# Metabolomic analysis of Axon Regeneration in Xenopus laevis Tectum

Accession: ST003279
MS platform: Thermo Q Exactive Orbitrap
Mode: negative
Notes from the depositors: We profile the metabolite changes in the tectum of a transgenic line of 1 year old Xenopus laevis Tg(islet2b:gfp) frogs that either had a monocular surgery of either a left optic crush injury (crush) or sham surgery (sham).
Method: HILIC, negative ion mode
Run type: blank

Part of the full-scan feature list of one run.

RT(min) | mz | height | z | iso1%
13.26 | 91.001 | 4.3e3 | - | -
13.26 | 420.603 | 2.2e3 | - | -
13.26 | 87.725 | 9.9e2 | - | -
13.26 | 172.092 | 6.3e2 | - | -
13.29 | 158.846 | 2.0e4 | - | -
13.29 | 159.844 | 1.3e4 | - | -
13.29 | 197.813 | 2.6e3 | - | -
13.29 | 183.889 | 2.4e3 | - | -
13.29 | 126.880 | 1.6e3 | - | -
13.29 | 231.881 | 1.2e3 | - | -
13.29 | 174.867 | 9.4e2 | - | -
13.29 | 186.886 | 7.5e2 | - | -
13.29 | 172.994 | 6.7e2 | - | -
13.29 | 82.952 | 4.5e2 | - | -
13.32 | 87.726 | 6.7e2 | - | -
13.32 | 130.956 | 5.0e2 | - | -
13.35 | 92.927 | 2.1e4 | - | -
13.35 | 102.956 | 1.8e4 | - | -
13.35 | 94.924 | 1.3e4 | - | -
13.35 | 187.861 | 9.0e3 | - | -
13.35 | 107.993 | 6.9e3 | - | -
13.35 | 411.653 | 4.0e3 | - | -
13.35 | 106.022 | 3.0e3 | - | -
13.35 | 105.959 | 1.6e3 | - | -
13.35 | 128.932 | 1.5e3 | - | -
13.35 | 414.612 | 1.3e3 | - | -
13.35 | 239.858 | 9.4e2 | - | -
13.35 | 87.723 | 7.4e2 | - | -
13.35 | 217.865 | 7.4e2 | - | -
13.35 | 117.018 | 6.1e2 | - | -
13.35 | 148.950 | 5.5e2 | - | -
13.35 | 208.845 | 4.6e2 | - | -
13.37 | 134.894 | 8.5e3 | - | -
13.37 | 188.897 | 7.0e3 | - | -
13.37 | 136.891 | 3.4e3 | - | -
13.37 | 182.988 | 2.2e3 | - | -
13.37 | 82.952 | 6.5e2 | - | -
13.40 | 179.902 | 3.9e3 | - | -
13.40 | 167.836 | 2.0e3 | - | -
13.40 | 172.083 | 1.4e3 | - | -
